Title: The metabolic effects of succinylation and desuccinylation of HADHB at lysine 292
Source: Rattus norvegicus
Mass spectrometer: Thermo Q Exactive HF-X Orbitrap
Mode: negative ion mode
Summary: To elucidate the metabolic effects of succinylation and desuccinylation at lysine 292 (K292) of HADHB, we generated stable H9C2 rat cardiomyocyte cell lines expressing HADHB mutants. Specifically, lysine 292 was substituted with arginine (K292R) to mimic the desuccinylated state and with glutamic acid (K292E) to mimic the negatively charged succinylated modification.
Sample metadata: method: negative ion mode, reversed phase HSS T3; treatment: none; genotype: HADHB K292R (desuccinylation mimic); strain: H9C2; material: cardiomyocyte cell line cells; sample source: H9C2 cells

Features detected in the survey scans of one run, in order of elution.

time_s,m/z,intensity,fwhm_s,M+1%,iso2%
452,393.2142,9.8e5,5,-,-
452,444.9574,6.6e5,9,-,-
452,409.2023,6.1e5,5,-,-
452,446.3753,6.0e5,6,-,-
452,586.4997,5.9e5,11,-,-
453,463.0113,3.4e6,11,16,81
453,291.2321,1.8e6,4,16,-
453,467.0057,1.4e6,11,-,-
453,363.1841,1.2e6,6,-,-
453,443.2235,1.2e6,5,28,57
453,432.0249,7.3e5,15,-,-
453,431.0975,6.4e5,18,41,-
453,432.0516,5.9e5,8,-,-
453,201.9570,5.5e5,10,-,-
453,340.2930,5.0e5,5,-,-
453,496.9705,4.5e5,11,-,-
453,429.1037,3.9e5,3,-,-
454,371.0646,1.1e6,23,39,-
454,384.2580,1.0e6,6,-,-
454,487.1573,8.6e5,38,-,-
454,400.9931,5.3e5,4,-,-
454,476.9214,4.5e5,17,-,-
454,369.0278,4.5e5,20,-,-
455,363.2221,2.0e6,8,22,-
455,558.4679,5.6e5,6,-,-
455,469.2829,4.1e5,6,-,-
455,325.2389,4.0e5,9,-,-
455,353.2687,3.6e5,27,-,-
455,406.2762,9.1e5,5,-,-
456,130.0400,3.6e6,5,-,-
456,157.0511,3.5e6,3,-,-
456,172.0619,2.6e6,5,-,-
456,118.0397,2.4e6,5,-,-
456,147.0666,2.2e6,5,-,-
456,92.0242,2.0e6,5,-,-
456,121.0506,2.0e6,5,-,-
456,171.0667,1.9e6,5,-,-
456,159.0666,1.5e6,5,-,-
456,134.0348,1.5e6,4,-,-
456,163.0615,1.4e6,6,-,-
456,109.0395,1.2e6,9,-,-
456,148.0509,6.6e5,6,-,-
456,161.0822,5.5e5,5,-,-
456,609.5092,5.0e5,8,-,-
456,170.0467,4.4e5,7,-,-
457,133.0508,2.9e6,5,-,-
457,90.0086,2.3e6,3,-,-
457,120.0559,2.2e6,9,-,-
457,186.0773,1.9e6,5,-,-
457,132.0555,1.8e6,7,-,-
457,213.0888,1.5e6,7,-,-
457,108.0193,1.3e6,5,-,-
457,198.0780,1.2e6,8,-,-
457,205.0728,1.2e6,8,-,-
457,116.0241,1.2e6,5,-,-
457,122.0352,1.1e6,7,-,-
457,158.0460,9.5e5,5,-,-
457,225.0886,9.1e5,8,-,-
457,184.0621,8.9e5,7,-,-
457,93.0082,7.6e5,5,-,-
457,188.0936,6.1e5,8,-,-
457,105.0445,6.1e5,5,-,-
457,738.5041,5.1e5,13,-,-
457,200.0930,4.9e5,7,-,-
457,175.0614,4.7e5,8,-,-
458,559.4907,4.7e6,5,35,-
458,571.4928,4.5e6,4,44,-
458,747.5166,4.0e6,5,-,-
458,480.3104,3.7e6,5,24,-
458,720.4955,3.0e6,5,59,-
458,295.2278,2.9e6,5,23,-
458,772.5250,2.6e6,8,-,-
458,285.2428,2.1e6,5,26,-
458,361.2420,2.0e6,12,-,-
458,347.2246,1.4e6,11,-,-
458,790.5360,1.4e6,4,-,-
458,775.5428,1.3e6,6,40,-
458,764.5196,1.3e6,10,51,-
458,397.2245,1.2e6,5,-,-
458,736.5274,9.8e5,5,-,-
458,762.5133,8.0e5,14,33,-
458,392.1936,7.2e5,8,-,-
458,751.5476,7.0e5,6,-,-
458,734.5143,6.5e5,4,-,-
458,740.5237,6.1e5,5,-,-
458,788.5239,6.0e5,8,-,-
458,760.5295,5.4e5,14,-,-
458,714.5114,5.3e5,3,-,-
458,376.2519,5.2e5,17,-,-
458,843.5131,5.0e5,14,-,-
458,80.2791,4.8e5,7,-,-
458,770.4997,4.6e5,14,-,-
458,767.5464,4.5e5,17,-,-
458,436.2817,4.4e5,4,-,-
458,407.3528,4.1e5,11,-,-
459,557.4781,1.4e6,5,-,-
459,766.5337,1.2e6,11,-,-
459,335.2261,8.7e5,8,-,-
459,795.5109,8.4e5,18,-,-
459,333.2288,7.0e5,5,-,-
459,601.0527,5.8e5,28,62,-
459,344.2431,5.6e5,9,-,-
459,672.5004,5.4e5,6,-,-
459,509.2842,5.2e5,9,-,-
459,698.5156,5.2e5,18,-,-
459,441.2525,4.3e5,3,-,-
459,791.4794,4.3e5,20,-,-
459,83.1698,3.8e5,9,-,-
459,369.3015,3.7e5,5,-,-
459,313.2755,4.9e6,5,19,-
459,106.0438,1.6e6,5,-,-
459,524.0713,6.0e5,6,-,-
459,387.2559,4.6e5,16,-,-
460,323.2580,3.8e6,4,22,-
460,279.2690,2.0e6,4,23,-
460,406.2443,4.9e5,19,-,-
460,397.3312,4.2e5,17,-,-
460,381.3720,4.1e5,19,-,-
461,299.2579,3.6e6,5,17,-
461,303.2318,2.6e6,5,-,-
461,300.0259,2.1e6,7,-,-
461,379.1987,1.9e6,8,-,-
461,221.1023,1.7e6,4,-,-
461,521.0828,1.2e6,4,48,-
461,419.0212,5.4e5,8,-,-
461,581.1016,4.8e5,8,-,-
461,557.0613,4.2e5,4,-,-
461,454.9788,3.9e5,15,-,-
461,559.0568,3.6e5,5,-,-
462,429.0487,3.7e6,7,-,-
462,427.0522,2.2e6,8,-,-
462,431.0464,2.1e6,8,17,40
462,305.2485,1.5e6,5,23,-
462,523.0729,1.4e6,9,-,-
462,399.2679,8.9e5,7,-,-
462,271.2093,7.0e5,11,-,-
462,356.2271,6.0e5,11,-,-
462,441.0685,5.4e5,8,-,-
462,581.0489,5.0e5,11,-,-
462,421.0199,4.9e5,9,-,-
462,477.0276,4.9e5,8,-,-
462,373.2412,4.6e5,14,-,-
462,452.9847,4.4e5,22,-,-
462,445.0632,4.1e5,11,-,-
462,313.1643,3.9e5,13,-,-
462,268.2260,3.8e6,4,20,-
462,341.2698,1.8e6,10,-,-
462,375.1840,1.6e6,5,30,-
462,465.0067,1.3e6,8,-,-
462,415.3061,5.5e5,4,-,-
462,284.2679,4.2e5,17,-,-
462,791.5511,4.1e5,24,-,-
463,250.1438,6.3e5,13,-,-
463,411.3466,5.1e5,10,-,-
464,384.3120,1.1e6,5,-,-
464,310.2203,8.1e5,4,-,-
464,443.0658,7.5e5,7,-,-
464,233.1537,7.4e5,11,-,-
465,328.2313,4.7e6,18,15,-
465,353.3045,8.7e5,8,-,-
465,381.2466,5.3e5,12,-,-
465,327.2894,3.5e5,3,-,-
465,339.3252,3.0e6,8,27,-
465,335.1533,2.8e6,5,22,-
465,307.1212,2.1e6,5,28,-
465,166.0396,2.0e6,5,-,-
465,387.1617,2.0e6,5,31,44
465,106.0437,1.9e6,7,-,-
465,719.1480,1.6e6,5,62,78
465,225.0616,1.1e6,6,-,-
465,291.2329,4.5e5,8,-,-
465,150.0077,4.0e5,7,-,-
466,314.0775,4.8e6,5,-,-
466,149.0089,4.6e6,5,-,-
466,297.0471,3.2e6,5,-,-
466,315.0742,2.7e6,5,22,-
466,571.1121,2.0e6,4,42,57
466,93.0003,1.9e6,5,-,-
466,167.0368,1.6e6,5,-,-
466,298.0469,8.4e5,5,-,-
467,171.0666,4.3e6,6,-,-
467,106.0305,1.1e6,5,-,-
467,137.0345,3.7e5,9,-,-
468,341.3073,7.5e5,5,-,-
468,213.0888,2.9e6,6,-,-
468,106.0485,1.8e6,5,-,-
468,313.2383,1.4e6,10,-,-
468,188.0934,1.2e6,7,-,-
468,155.0350,1.1e6,5,-,-
468,146.0713,1.0e6,6,-,-
468,171.1380,1.0e6,17,-,-
468,196.0618,9.3e5,8,-,-
468,149.0461,8.8e5,7,-,-
468,179.0559,7.8e5,5,-,-
468,151.0249,6.2e5,8,-,-
468,143.0702,4.6e5,11,-,-
468,375.3596,3.9e5,5,-,-
468,322.2744,3.8e5,3,-,-
469,242.1764,2.8e6,5,-,-
469,365.3414,2.2e6,8,29,-
469,157.1221,1.2e6,5,-,-
469,381.3365,9.6e5,5,-,-
469,331.2639,6.1e5,5,-,-
469,368.3174,5.9e5,4,-,-
469,491.3394,4.8e5,7,-,-
470,120.0558,5.3e6,6,-,-
470,186.0772,4.4e6,6,-,-
470,132.0554,4.4e6,6,-,-
470,147.0666,4.1e6,6,-,-
470,116.0241,4.0e6,5,-,-
470,91.0292,3.7e6,6,-,-
470,134.0348,3.6e6,6,-,-
470,159.0669,3.1e6,6,-,-
470,124.0505,3.1e6,7,-,-
470,135.0298,2.7e6,5,-,-
470,104.0244,2.3e6,5,-,-
470,122.0352,2.2e6,6,-,-
470,158.0465,2.1e6,5,-,-
470,163.0615,2.1e6,11,-,-
470,205.0726,2.0e6,7,-,-
470,93.0081,2.0e6,5,-,-
470,108.0193,1.9e6,5,-,-
470,105.0448,1.8e6,6,-,-
470,144.0559,1.6e6,7,-,-
470,143.0349,1.6e6,5,-,-
470,89.0135,1.4e6,6,-,-
470,112.0505,1.3e6,5,-,-
470,211.0727,1.2e6,8,-,-
470,175.0614,1.1e6,8,-,-
470,171.1015,1.1e6,14,-,-
470,173.0459,1.1e6,6,-,-
470,169.0512,1.1e6,7,-,-
470,120.0192,1.1e6,5,-,-
470,142.0403,8.8e5,8,-,-
470,96.0081,8.4e5,8,-,-
470,148.0618,8.3e5,9,-,-
470,146.0353,8.2e5,7,-,-
470,182.0460,8.1e5,8,-,-
470,132.0196,7.8e5,5,-,-
470,99.0189,7.5e5,6,-,-
470,123.0553,6.8e5,7,-,-
470,150.0297,6.4e5,8,-,-
470,188.0568,5.8e5,8,-,-
470,85.0032,5.1e5,8,-,-
470,138.0660,4.2e5,6,-,-
470,98.0237,3.8e5,14,-,-
471,234.9757,5.1e5,11,-,-
471,313.2754,2.6e6,7,27,-
471,411.1497,1.8e6,3,31,-
471,407.2480,1.4e6,5,-,-
471,340.2861,9.5e5,5,-,-
473,171.0665,3.1e6,4,-,-
473,269.2116,2.1e6,9,-,-
473,309.2429,1.5e6,5,-,-
473,237.0895,1.3e6,9,-,-
473,161.0824,1.3e6,8,-,-
473,210.0775,1.2e6,9,-,-
473,546.4187,8.0e5,8,-,-
473,448.2725,7.0e5,3,-,-
473,818.5069,5.9e5,6,-,-
473,381.2295,5.9e5,5,-,-
473,339.2540,5.5e5,8,-,-
473,354.2471,4.1e5,5,-,-
474,390.2678,5.3e6,8,23,-
474,133.0130,4.9e6,3,-,-
474,255.2080,4.6e6,5,-,-
474,446.3308,3.0e6,15,34,-
474,337.3111,2.9e6,5,28,-
474,323.2580,2.3e6,5,-,-
474,255.1921,2.1e6,5,-,-
474,152.0012,2.0e6,6,-,-
474,225.0072,2.0e6,3,-,-
474,721.1295,1.8e6,7,55,67
474,147.0294,1.6e6,4,-,-
474,94.9797,1.5e6,5,-,-
474,401.2723,1.0e6,13,-,-
474,349.2405,9.1e5,5,-,-
474,115.0026,8.6e5,9,-,-
474,337.1984,7.4e5,5,-,-
474,356.2636,6.9e5,10,-,-
474,770.4998,6.7e5,12,-,-
474,383.3508,6.0e5,23,-,-
474,791.4795,5.8e5,8,-,-
475,339.2896,3.9e6,6,32,-
475,291.2101,3.1e6,4,-,-
475,355.1577,3.1e6,5,31,-
475,472.3475,1.6e6,12,-,-
475,293.2068,8.9e5,3,-,-
475,673.0907,6.4e5,22,-,-
475,375.2577,6.0e5,12,-,-
475,293.2844,5.9e5,8,-,-
475,425.3632,5.3e5,6,-,-
475,475.3655,4.7e5,19,-,-
475,653.3008,4.6e5,5,-,-
475,744.4866,4.3e5,5,-,-
475,315.2540,3.7e6,6,23,-
475,337.2752,2.7e6,5,24,-
475,343.2500,2.0e6,8,-,-
475,91.0208,1.7e6,11,-,-
475,268.2278,1.2e6,4,-,-
475,795.5107,1.2e6,8,-,-
475,724.1210,9.4e5,5,-,-
475,369.3015,9.1e5,8,-,-
475,505.1703,8.4e5,31,-,-
475,353.3048,7.1e5,18,-,-
475,598.4983,6.7e5,8,-,-
475,865.4997,6.6e5,7,-,-
475,583.0388,6.4e5,19,-,-
475,585.0161,4.6e5,9,-,-
476,489.2780,5.0e6,12,27,-
476,303.2320,3.4e6,5,24,-
476,349.2513,1.9e6,2,-,-
476,572.4837,1.5e6,5,-,-
476,509.2905,1.1e6,8,-,-
476,373.2959,9.9e5,3,-,-
476,395.2614,8.3e5,9,-,-
476,821.5319,7.1e5,12,-,-
476,135.8938,6.9e5,9,-,-
476,367.3210,6.7e5,18,-,-
476,794.5000,6.6e5,9,-,-
476,463.2818,5.2e5,10,-,-
477,355.2837,2.3e6,5,-,-
477,307.1225,5.0e5,7,-,-
478,172.0619,5.4e6,5,-,-
478,119.0340,4.8e6,3,-,-
478,147.0666,4.1e6,4,-,-
478,225.0886,3.1e6,8,-,-
478,373.0438,2.7e6,21,28,-
478,116.0241,2.6e6,5,-,-
478,341.3060,6.3e5,5,-,-
478,796.5233,5.9e5,8,-,-
478,371.0643,1.3e6,8,-,-
479,563.5048,4.0e6,3,-,-
479,363.1851,1.3e6,4,-,-
479,317.2259,1.3e6,3,-,-
479,283.1111,9.1e5,11,-,-
479,300.0262,7.6e5,6,-,-
479,144.9906,4.7e5,17,-,-
479,599.4977,4.0e5,5,-,-
480,351.1848,4.7e6,5,24,-
480,327.2536,3.8e6,5,18,-
480,129.0546,8.3e5,16,-,-
480,99.0077,6.0e5,8,-,-
480,250.1440,5.2e5,10,-,-
480,160.9362,3.9e5,4,-,-
480,431.0318,3.8e5,8,-,-
481,87.0078,2.4e6,16,-,-
481,436.2016,6.5e5,5,-,-
481,225.0615,6.4e5,13,-,-
481,115.0390,6.2e5,16,-,-
481,790.5480,5.9e5,14,-,-
481,253.2173,5.2e5,8,-,-
481,314.2516,4.2e5,3,-,-
481,149.0089,3.5e6,10,-,-
481,182.9881,2.2e6,18,-,-
481,286.2201,2.0e6,5,21,-
481,793.1686,1.1e6,8,-,-
481,183.0039,1.1e6,14,-,-
481,795.1624,1.0e6,8,62,48
481,573.4853,7.6e5,18,-,-
481,399.3108,6.0e5,3,-,-
482,240.0600,2.5e6,14,-,-
482,167.0367,9.2e5,10,-,-
482,105.0183,5.7e5,18,-,-
482,190.0724,4.3e5,14,-,-
483,111.0188,6.4e5,14,-,-
483,162.0662,4.1e5,10,-,-
484,794.1642,1.2e6,6,-,-
484,166.0392,1.2e6,10,-,-
484,386.2720,8.4e5,6,-,-
484,255.1926,7.3e5,5,-,-
484,383.3161,7.0e5,5,-,-
484,141.0164,5.0e5,10,-,-
484,283.2650,3.1e6,9,-,-
484,639.5565,1.3e6,4,-,-
484,229.2139,7.8e5,13,-,-
484,327.2892,6.7e5,21,-,-
484,173.0656,6.3e5,5,-,-
484,187.0976,4.7e5,11,-,-
484,228.0887,4.1e5,5,-,-
485,255.2736,6.6e5,4,-,-
485,138.0187,6.0e5,18,-,-
485,137.0233,5.4e5,15,-,-
485,293.2480,5.0e5,9,-,-
485,188.9509,3.8e5,10,-,-
486,307.2648,1.7e6,6,-,-
487,132.0554,5.1e6,8,9,11
487,171.0667,5.0e6,8,14,-
487,116.0241,4.0e6,8,-,-
487,91.0292,3.4e6,8,-,-
487,198.0782,2.6e6,11,-,-
487,158.0464,2.1e6,8,-,-
487,252.1003,2.1e6,5,-,-
487,144.0559,1.9e6,9,-,-
487,237.0892,1.9e6,13,-,-
487,188.0935,1.9e6,10,-,-
487,155.0351,1.8e6,6,-,-
487,89.0135,1.7e6,6,-,-
487,210.0775,1.6e6,11,-,-
487,211.0728,1.6e6,11,-,-
